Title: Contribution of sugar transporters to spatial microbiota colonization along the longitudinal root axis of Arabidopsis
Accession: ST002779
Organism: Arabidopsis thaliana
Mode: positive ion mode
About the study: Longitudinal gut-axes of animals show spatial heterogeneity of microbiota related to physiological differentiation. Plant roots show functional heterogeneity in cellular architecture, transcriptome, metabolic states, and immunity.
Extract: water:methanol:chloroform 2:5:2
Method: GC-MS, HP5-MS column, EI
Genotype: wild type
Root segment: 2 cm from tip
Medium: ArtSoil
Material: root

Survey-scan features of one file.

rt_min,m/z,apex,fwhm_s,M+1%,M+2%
14.15,102.040,3.0e3,2,-,-
14.15,151.042,2.9e3,3,-,-
14.15,229.104,2.6e3,2,-,-
14.15,184.048,2.5e3,2,-,-
14.16,117.040,1.7e4,2,13,-
14.16,189.081,9.9e3,2,-,-
14.16,101.043,9.9e3,2,-,-
14.16,191.094,8.4e3,3,-,-
14.16,204.102,8.1e3,2,-,-
14.16,113.044,7.3e3,2,-,-
14.16,172.098,6.6e3,2,-,-
14.16,264.112,5.9e3,2,27,-
14.16,257.105,5.5e3,7,-,-
14.16,205.108,4.8e3,3,-,-
14.16,258.092,4.7e3,2,-,-
14.16,272.117,4.6e3,2,-,-
14.16,163.069,4.5e3,1,-,-
14.16,214.098,4.0e3,1,-,-
14.16,150.054,3.9e3,3,-,-
14.16,99.030,3.7e3,2,-,-
14.16,422.154,3.6e3,2,-,-
14.16,188.095,3.4e3,3,-,-
14.16,190.085,3.2e3,2,-,-
14.16,85.046,2.9e3,2,-,-
14.16,256.088,2.6e3,1,-,-
14.16,133.063,2.2e4,2,-,-
14.16,103.058,9.1e3,2,-,-
14.16,91.055,2.8e3,2,-,-
14.16,203.094,2.7e3,3,-,-
14.16,110.024,3.7e3,2,-,-
14.16,134.053,3.5e3,2,-,-
14.16,200.076,3.3e3,1,-,-
14.17,361.173,5.3e3,1,-,-
14.19,275.118,4.3e3,2,-,-
14.19,147.176,4.3e3,2,-,-
14.20,217.094,1.6e4,1,-,-
14.23,217.102,2.1e4,1,-,-
14.23,243.125,5.4e3,4,-,-
14.23,231.123,2.6e3,1,-,-
14.23,345.142,2.6e3,4,39,-
14.23,163.098,2.5e3,3,-,-
14.23,335.158,7.4e3,2,-,-
14.23,133.041,4.0e3,2,-,-
14.23,271.122,3.1e3,4,-,-
14.23,317.147,2.9e3,2,35,-
14.23,264.114,5.7e3,2,27,11
14.23,83.015,4.0e3,3,-,-
14.23,219.098,3.3e3,6,-,-
14.25,131.074,3.2e3,1,-,-
14.27,207.036,1.1e4,2,21,13
14.27,281.056,9.0e3,2,-,-
14.27,282.057,3.1e3,2,-,-
14.27,189.084,3.1e3,2,-,-
14.27,295.108,8.6e3,2,-,-
14.27,369.128,4.8e3,2,40,25
14.27,355.076,2.9e3,2,27,23
14.27,296.108,2.9e3,2,-,-
14.27,341.024,2.5e3,2,-,-
14.27,218.109,5.2e3,2,-,-
14.27,133.041,3.9e3,2,-,-
14.28,245.244,3.5e3,3,-,-
14.28,191.095,5.0e3,3,-,-
14.28,117.039,7.6e3,3,14,10
14.28,204.102,6.2e3,2,-,-
14.29,345.177,4.6e3,1,-,-
14.30,129.060,2.1e4,2,-,-
14.30,213.088,1.4e4,2,21,7
14.30,130.066,7.1e3,3,-,-
14.31,227.103,4.2e3,2,-,-
14.31,84.030,3.1e3,2,-,-
14.35,451.222,2.8e3,1,-,-
14.35,306.152,2.7e3,2,-,-
14.35,129.072,1.6e4,2,-,-
14.35,169.071,1.4e4,2,-,-
14.35,189.081,1.4e4,2,21,-
14.35,243.125,1.3e4,2,27,-
14.35,271.122,9.2e3,2,-,-
14.35,133.018,7.7e3,2,-,-
14.35,143.056,7.6e3,2,14,-
14.35,333.176,7.6e3,2,32,16
14.35,228.072,7.5e3,1,-,-
14.35,331.164,7.1e3,2,-,-
14.35,467.222,7.0e3,1,39,17
14.35,319.156,6.9e3,2,32,19
14.35,345.143,6.4e3,2,36,-
14.35,305.146,6.1e3,2,-,-
14.35,203.095,5.5e3,2,-,-
14.35,450.218,5.4e3,2,-,-
14.35,134.046,5.1e3,2,-,-
14.35,241.081,5.0e3,1,-,-
14.35,172.083,4.7e3,1,-,-
14.35,127.029,4.6e3,15,-,-
14.35,332.167,4.0e3,2,-,-
14.35,221.090,4.0e3,2,-,-
14.35,347.153,3.8e3,2,35,-
14.35,81.035,3.6e3,2,-,-
14.35,232.099,3.5e3,2,-,-
14.35,306.149,3.1e3,2,-,-
14.35,171.081,3.0e3,1,-,-
14.35,184.045,2.9e3,2,-,-
